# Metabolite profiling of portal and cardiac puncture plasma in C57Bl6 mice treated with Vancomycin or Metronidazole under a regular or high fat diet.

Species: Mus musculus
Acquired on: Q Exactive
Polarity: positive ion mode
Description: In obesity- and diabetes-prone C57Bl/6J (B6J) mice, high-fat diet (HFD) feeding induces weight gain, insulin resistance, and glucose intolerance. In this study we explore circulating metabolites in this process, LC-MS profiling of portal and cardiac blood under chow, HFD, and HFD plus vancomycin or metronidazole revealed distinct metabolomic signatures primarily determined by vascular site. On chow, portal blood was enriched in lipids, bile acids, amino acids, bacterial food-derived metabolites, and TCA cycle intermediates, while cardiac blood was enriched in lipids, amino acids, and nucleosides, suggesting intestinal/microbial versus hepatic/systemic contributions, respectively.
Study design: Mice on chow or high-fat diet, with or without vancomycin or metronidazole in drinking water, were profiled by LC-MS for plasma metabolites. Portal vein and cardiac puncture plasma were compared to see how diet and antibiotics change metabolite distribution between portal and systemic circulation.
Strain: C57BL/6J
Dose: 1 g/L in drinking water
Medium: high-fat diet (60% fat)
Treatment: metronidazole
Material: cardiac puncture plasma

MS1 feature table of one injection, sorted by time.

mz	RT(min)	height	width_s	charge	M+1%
304.173	1.77	4.6e5	5	-	-
115.075	1.77	3.7e5	3	-	-
297.204	1.77	2.5e5	5	-	-
309.204	1.77	2.1e5	6	-	-
113.059	1.77	1.9e5	8	-	-
276.215	1.78	1.1e6	4	1	13
109.101	1.78	6.6e5	7	-	-
274.199	1.78	4.0e5	8	-	-
203.127	1.78	4.0e5	3	-	-
423.211	1.78	3.9e5	3	-	-
295.188	1.78	3.7e5	4	-	-
306.225	1.78	3.3e5	4	-	-
210.148	1.78	3.2e5	3	-	-
207.137	1.78	3.2e5	7	-	-
83.084	1.78	2.8e5	2	-	-
217.142	1.78	2.4e5	3	-	-
415.229	1.78	2.6e6	4	1	22
390.209	1.78	1.6e6	2	1	19
641.255	1.78	5.3e5	6	1	50
666.634	1.78	3.9e5	2	-	-
221.116	1.78	3.7e5	4	-	-
347.168	1.78	3.6e5	3	-	-
508.205	1.78	3.0e5	4	-	-
333.188	1.78	2.6e5	2	-	-
101.059	1.78	1.9e5	7	-	-
510.220	1.78	1.7e5	2	-	-
320.241	1.79	8.4e5	4	-	-
311.181	1.79	6.2e5	4	-	-
378.246	1.79	5.0e5	4	-	-
327.214	1.79	4.9e5	5	-	-
336.199	1.79	2.7e5	3	-	-
612.247	1.79	2.0e5	3	-	-
121.100	1.79	1.8e5	9	-	-
640.220	1.79	1.7e5	2	-	-
455.222	1.79	1.5e6	3	1	23
97.101	1.79	7.0e5	3	-	-
376.193	1.79	6.9e5	4	-	-
318.188	1.79	4.9e5	3	-	-
143.106	1.79	4.6e5	3	-	-
423.196	1.79	4.4e5	5	-	-
409.180	1.79	4.3e5	4	-	-
83.085	1.79	4.1e5	2	-	-
193.121	1.79	3.5e5	9	-	-
181.121	1.79	3.0e5	4	-	-
344.225	1.79	2.7e5	3	-	-
239.163	1.80	2.4e6	4	1	17
538.516	1.80	9.2e5	3	1	35
419.225	1.80	9.2e5	3	-	-
232.153	1.80	8.1e5	5	-	-
313.139	1.80	6.2e5	3	-	-
406.313	1.80	5.3e5	4	-	-
405.209	1.80	4.9e5	4	-	-
520.506	1.80	4.8e5	2	-	-
476.283	1.80	4.1e5	3	-	-
333.152	1.80	3.7e5	1	-	-
370.105	1.80	3.5e5	3	-	-
359.240	1.80	3.0e5	5	-	-
350.178	1.80	2.9e5	2	-	-
395.164	1.80	2.9e5	2	-	-
263.126	1.80	2.2e5	3	-	-
441.207	1.80	1.1e6	2	1	26
329.193	1.80	1.0e6	4	-	-
421.229	1.80	5.7e5	1	-	-
107.085	1.80	5.3e5	4	-	-
146.059	1.80	3.8e5	3	-	-
611.245	1.80	3.7e5	7	-	-
508.308	1.80	3.3e5	2	-	-
133.100	1.80	3.0e5	1	-	-
347.157	1.80	3.0e5	3	-	-
473.271	1.80	2.6e5	3	-	-
389.168	1.80	2.6e5	3	-	-
491.282	1.80	2.1e5	2	-	-
221.152	1.80	6.6e5	5	-	-
300.199	1.80	4.8e5	3	-	-
254.137	1.80	4.5e5	4	-	-
287.147	1.80	3.9e5	4	-	-
711.365	1.80	3.8e5	2	-	-
357.142	1.80	3.4e5	3	-	-
132.044	1.80	3.3e5	4	-	-
369.186	1.80	2.5e5	3	-	-
302.194	1.80	2.3e5	6	-	-
218.116	1.80	2.3e5	5	-	-
422.235	1.81	1.9e6	4	1	27
223.131	1.81	1.0e6	8	1	22
397.198	1.81	9.4e5	3	-	-
225.147	1.81	9.1e5	6	-	-
375.152	1.81	7.6e5	3	-	-
369.222	1.81	5.2e5	2	-	-
139.074	1.81	3.9e5	1	-	-
133.064	1.81	2.8e5	3	-	-
381.214	1.81	2.8e5	2	-	-
279.198	1.81	2.4e5	3	-	-
448.250	1.81	2.3e5	4	-	-
169.121	1.81	2.3e5	5	-	-
289.272	1.81	2.1e5	3	-	-
387.199	1.81	1.8e6	5	1	20
269.127	1.81	1.6e6	5	1	23
295.115	1.81	9.7e5	3	1	12
345.224	1.81	2.6e5	2	-	-
83.616	1.81	2.3e5	2	-	-
85.130	1.81	2.1e5	2	-	-
347.240	1.82	2.1e6	3	1	21
283.150	1.82	1.3e6	3	1	21
427.191	1.82	6.3e5	3	1	35
256.153	1.82	6.2e5	8	-	-
260.184	1.82	6.0e5	5	-	-
175.096	1.82	5.6e5	3	-	-
131.533	1.82	3.9e5	6	-	-
322.183	1.82	3.2e5	3	-	-
454.168	1.82	3.0e5	2	-	-
217.103	1.82	2.6e5	2	-	-
240.130	1.82	2.1e5	2	-	-
103.800	1.82	2.1e5	3	-	-
292.282	1.82	1.8e5	2	-	-
278.194	1.82	1.5e6	3	-	-
157.085	1.82	1.3e6	4	1	15
285.092	1.82	9.4e5	3	-	-
462.275	1.82	4.4e5	3	-	-
275.256	1.82	4.0e5	2	-	-
254.210	1.82	3.0e5	2	-	-
83.085	1.82	2.9e5	4	-	-
262.199	1.82	2.9e5	2	-	-
237.183	1.82	2.6e5	4	-	-
290.157	1.82	2.5e5	5	-	-
408.370	1.82	1.8e5	4	-	-
108.057	1.82	1.8e5	2	-	-
232.026	1.82	1.8e5	2	-	-
245.173	1.83	1.3e6	4	-	-
218.137	1.83	9.7e5	10	-	-
438.194	1.83	7.2e5	3	-	-
453.164	1.83	5.8e5	3	-	-
136.083	1.83	3.7e5	2	-	-
152.070	1.83	3.0e5	1	-	-
387.189	1.83	1.8e6	3	-	-
227.163	1.83	7.9e5	6	-	-
286.163	1.83	6.4e5	4	-	-
267.157	1.83	6.2e5	12	-	-
248.184	1.83	5.6e5	5	-	-
209.176	1.83	4.4e5	2	-	-
111.020	1.83	4.1e5	3	-	-
249.157	1.83	3.9e5	3	-	-
398.201	1.83	2.7e5	3	-	-
391.193	1.83	2.6e5	3	-	-
163.147	1.83	2.2e5	2	-	-
284.184	1.83	2.1e5	8	-	-
282.168	1.83	2.0e5	6	-	-
272.220	1.83	1.9e5	5	-	-
640.233	1.83	1.8e5	5	-	-
461.271	1.84	2.6e6	4	-	-
378.282	1.84	1.8e6	3	1	20
198.184	1.84	1.1e6	6	-	-
408.220	1.84	1.0e6	3	1	24
208.168	1.84	8.0e5	4	-	-
173.132	1.84	3.9e5	2	-	-
191.142	1.84	3.9e5	3	-	-
143.069	1.84	3.7e5	3	-	-
413.175	1.84	3.3e5	3	-	-
529.334	1.84	3.1e5	3	-	-
362.177	1.84	2.9e5	7	-	-
160.055	1.84	2.0e5	3	-	-
373.183	1.84	1.1e6	4	1	21
78.802	1.84	3.4e5	3	-	-
73.544	1.84	2.3e5	2	-	-
313.198	1.84	1.2e6	7	1	27
351.254	1.84	5.7e5	5	-	-
270.168	1.84	3.7e5	8	-	-
388.193	1.84	3.5e5	3	-	-
211.168	1.84	3.0e5	2	-	-
420.219	1.84	2.4e5	3	-	-
371.180	1.84	2.4e5	3	-	-
161.080	1.84	1.9e5	2	-	-
209.153	1.85	7.1e5	5	-	-
331.209	1.85	6.1e5	4	-	-
288.179	1.85	6.0e5	7	-	-
214.151	1.85	5.6e5	5	-	-
480.277	1.85	3.4e5	2	-	-
279.193	1.85	2.7e5	4	-	-
665.240	1.85	2.2e5	2	-	-
111.080	1.85	2.2e5	2	-	-
556.526	1.85	1.9e5	2	-	-
394.223	1.85	1.7e5	2	-	-
135.080	1.85	1.3e6	3	-	-
295.149	1.85	1.2e6	3	1	17
270.138	1.85	6.4e5	3	-	-
299.137	1.85	3.7e5	5	-	-
235.131	1.85	3.6e5	2	-	-
176.070	1.85	3.1e5	3	-	-
285.121	1.85	2.4e5	5	-	-
411.234	1.85	2.3e5	2	-	-
123.116	1.85	1.7e5	2	-	-
231.158	1.86	1.6e6	3	1	14
197.116	1.86	1.5e6	3	1	15
188.127	1.86	1.4e6	3	-	-
478.194	1.86	1.2e6	3	1	45
242.137	1.86	1.1e6	5	-	-
299.183	1.86	1.1e6	7	1	18
359.167	1.86	7.2e5	3	-	-
394.204	1.86	7.1e5	3	-	-
361.219	1.86	6.2e5	4	-	-
179.106	1.86	5.4e5	4	-	-
129.054	1.86	4.6e5	3	-	-
133.100	1.86	3.7e5	3	-	-
240.085	1.86	3.2e5	3	-	-
207.100	1.86	2.7e5	3	-	-
342.194	1.86	2.3e5	3	-	-
542.247	1.86	2.3e5	3	-	-
217.104	1.86	2.3e5	2	-	-
336.235	1.86	2.0e6	3	1	17
211.132	1.86	9.7e5	7	1	20
192.137	1.86	9.3e5	3	-	-
151.111	1.86	5.3e5	3	-	-
111.043	1.86	4.2e5	3	-	-
286.984	1.86	3.2e5	3	-	-
361.328	1.86	2.2e5	2	-	-
196.125	1.86	1.9e5	5	-	-
378.355	1.87	6.3e5	3	1	30
157.121	1.87	4.0e5	6	-	-
317.193	1.87	3.9e5	3	-	-
345.152	1.87	3.5e5	3	-	-
86.096	1.87	3.0e5	2	-	-
326.119	1.87	2.4e5	2	-	-
341.191	1.87	1.4e6	3	-	-
255.119	1.87	8.9e5	3	-	-
250.163	1.87	8.1e5	3	-	-
364.266	1.87	4.5e5	3	-	-
214.106	1.87	3.9e5	4	-	-
442.203	1.87	2.2e5	3	-	-
221.077	1.87	1.8e5	2	-	-
374.140	1.88	2.1e6	3	1	20
304.210	1.88	1.1e6	3	1	21
347.313	1.88	4.8e5	2	-	-
380.188	1.88	4.7e5	3	-	-
147.064	1.88	2.7e5	2	-	-
431.313	1.88	2.6e5	2	-	-
205.121	1.88	2.4e5	4	-	-
447.292	1.88	2.1e5	2	-	-
306.028	1.88	2.1e5	2	-	-
536.340	1.88	2.1e5	3	-	-
272.147	1.88	1.8e5	4	-	-
309.166	1.88	1.8e5	2	-	-
200.135	1.88	1.7e5	2	-	-
156.073	1.88	1.7e5	2	-	-
364.339	1.88	1.3e6	2	1	20
310.059	1.88	1.1e6	4	-	-
239.126	1.88	9.5e5	9	-	-
325.116	1.88	9.2e5	5	-	-
282.028	1.88	6.0e5	3	-	-
163.074	1.88	5.6e5	3	-	-
333.297	1.88	4.5e5	2	-	-
441.245	1.88	3.0e5	6	-	-
246.168	1.88	2.9e5	3	-	-
223.975	1.88	2.5e5	3	-	-
174.083	1.88	2.5e5	2	-	-
129.090	1.88	2.4e5	3	-	-
483.292	1.88	2.3e5	2	-	-
265.998	1.88	2.2e5	3	-	-
419.142	1.88	1.9e5	2	-	-
219.100	1.88	1.8e5	2	-	-
190.106	1.88	1.4e6	2	-	-
155.106	1.88	1.3e6	9	-	-
137.095	1.88	9.7e5	7	-	-
244.153	1.88	9.6e5	5	1	17
191.163	1.88	5.7e5	3	-	-
354.334	1.88	5.0e5	2	-	-
237.110	1.88	4.7e5	3	-	-
347.204	1.88	4.3e5	4	-	-
333.188	1.88	4.3e5	3	-	-
181.085	1.88	4.1e5	7	-	-
109.064	1.88	3.2e5	6	-	-
429.282	1.88	2.9e5	4	-	-
83.060	1.88	2.6e5	2	-	-
83.085	1.88	2.2e5	2	-	-
197.080	1.88	2.1e5	2	-	-
311.219	1.88	2.0e5	2	-	-
160.056	1.88	1.8e5	6	-	-
113.059	1.89	1.6e6	4	-	-
199.132	1.89	1.2e6	3	-	-
350.324	1.89	1.0e6	2	1	21
220.059	1.89	6.7e5	2	-	-
149.059	1.89	6.5e5	3	-	-
501.303	1.89	6.0e5	2	-	-
251.162	1.89	5.9e5	4	-	-
237.991	1.89	4.3e5	3	-	-
71.794	1.89	3.9e5	2	-	-
459.256	1.89	3.6e5	3	-	-
657.249	1.89	2.7e5	3	-	-
266.231	1.89	2.5e5	2	-	-
376.209	1.89	2.5e5	1	-	-
343.126	1.89	2.3e5	5	-	-
93.069	1.89	1.8e5	9	-	-
487.287	1.89	1.7e5	2	-	-
285.167	1.89	2.1e6	3	1	16
141.054	1.89	2.0e6	5	1	5
225.111	1.89	1.5e6	5	-	-
256.116	1.89	1.1e6	3	1	15
267.118	1.89	1.0e6	2	-	-
249.204	1.89	8.7e5	2	-	-
224.090	1.89	7.0e5	3	-	-
261.204	1.89	6.5e5	3	-	-
243.194	1.89	5.7e5	4	-	-
165.090	1.89	5.0e5	6	-	-
303.178	1.89	4.4e5	6	-	-
440.309	1.89	3.4e5	2	-	-
415.266	1.89	3.4e5	2	-	-
217.142	1.89	2.8e5	3	-	-
115.038	1.89	2.5e5	2	-	-
319.173	1.89	2.4e5	2	-	-
494.189	1.89	2.3e5	6	-	-
433.277	1.89	2.1e5	2	-	-
537.532	1.89	2.0e5	1	-	-
388.249	1.89	1.8e5	2	-	-
336.308	1.90	1.9e6	2	1	23
183.101	1.90	1.3e6	7	-	-
319.282	1.90	1.2e6	2	1	26
358.146	1.90	6.4e5	2	-	-
260.148	1.90	5.5e5	4	-	-
121.064	1.90	4.6e5	6	-	-
295.012	1.90	3.2e5	2	-	-
229.106	1.90	3.1e5	3	-	-
228.230	1.90	2.6e5	1	-	-
673.280	1.90	2.0e5	3	-	-
640.226	1.90	1.8e5	3	-	-
158.153	1.90	2.5e6	2	1	11
361.173	1.90	1.5e6	3	-	-
219.121	1.90	1.0e6	4	-	-
100.075	1.90	9.8e5	3	-	-
258.205	1.90	6.6e5	3	-	-
431.224	1.90	5.3e5	2	-	-
401.250	1.90	5.1e5	3	-	-
139.111	1.90	4.7e5	4	-	-
226.106	1.90	3.6e5	5	-	-
170.117	1.90	2.8e5	1	-	-
144.981	1.90	2.7e5	2	-	-
118.086	1.90	2.6e5	3	-	-
419.261	1.90	2.6e5	1	-	-
373.219	1.90	2.6e5	2	-	-
388.202	1.90	2.5e5	3	-	-
180.068	1.90	2.2e5	2	-	-
427.229	1.90	2.2e5	3	-	-
294.225	1.90	2.1e5	2	-	-
209.077	1.91	2.6e6	2	-	-
232.153	1.91	2.2e6	2	1	18
318.225	1.91	2.1e6	2	1	16
127.111	1.91	1.4e6	2	-	-
313.160	1.91	1.2e6	3	-	-
228.122	1.91	5.2e5	6	-	-
274.164	1.91	3.5e5	6	-	-
399.198	1.91	3.1e5	2	-	-
403.193	1.91	2.5e5	2	-	-
414.318	1.91	2.2e5	1	-	-
366.173	1.91	1.9e5	3	-	-
95.085	1.91	2.1e6	2	-	-
105.069	1.91	1.3e6	2	-	-
237.147	1.91	1.2e6	2	-	-
118.064	1.91	9.3e5	6	-	-
133.064	1.91	6.4e5	2	-	-
393.163	1.91	5.5e5	2	-	-
359.204	1.91	5.1e5	3	-	-
97.064	1.91	4.8e5	3	-	-
211.095	1.91	4.7e5	6	-	-
387.235	1.91	4.5e5	2	-	-
473.272	1.91	4.3e5	2	-	-
251.126	1.91	3.9e5	6	-	-
413.214	1.91	3.7e5	3	-	-
445.240	1.91	3.6e5	2	-	-
265.142	1.91	3.2e5	6	-	-
345.188	1.91	2.6e5	3	-	-
270.204	1.91	2.5e5	2	-	-
130.060	1.91	2.5e5	1	-	-
385.182	1.91	2.0e5	1	-	-
414.171	1.92	1.3e6	2	-	-
283.188	1.92	1.3e6	2	1	18
422.381	1.92	1.1e6	2	-	-
394.350	1.92	1.1e6	2	1	24
209.116	1.92	1.0e6	7	-	-
81.069	1.92	1.0e6	3	-	-
432.182	1.92	1.0e6	2	1	30
125.059	1.92	8.8e5	3	-	-
166.085	1.92	7.4e5	3	-	-
346.166	1.92	7.0e5	2	1	13
347.157	1.92	5.6e5	4	-	-
79.054	1.92	5.4e5	3	-	-
233.173	1.92	5.3e5	2	-	-
336.323	1.92	4.5e5	2	-	-
297.204	1.92	3.9e5	3	-	-
731.522	1.92	3.5e5	1	-	-
647.153	1.92	3.2e5	2	-	-
149.095	1.92	3.2e5	4	-	-
494.226	1.92	2.8e5	2	-	-
317.147	1.92	1.9e5	1	-	-
155.069	1.92	2.6e6	3	1	14
137.059	1.92	1.9e6	3	1	11
294.189	1.92	1.1e6	2	-	-
408.366	1.92	1.1e6	2	1	20
257.137	1.92	9.1e5	6	-	-
247.189	1.92	6.3e5	2	-	-
127.075	1.92	4.6e5	6	-	-
508.205	1.92	4.5e5	2	-	-
210.111	1.92	3.9e5	3	-	-
261.158	1.92	3.6e5	2	-	-
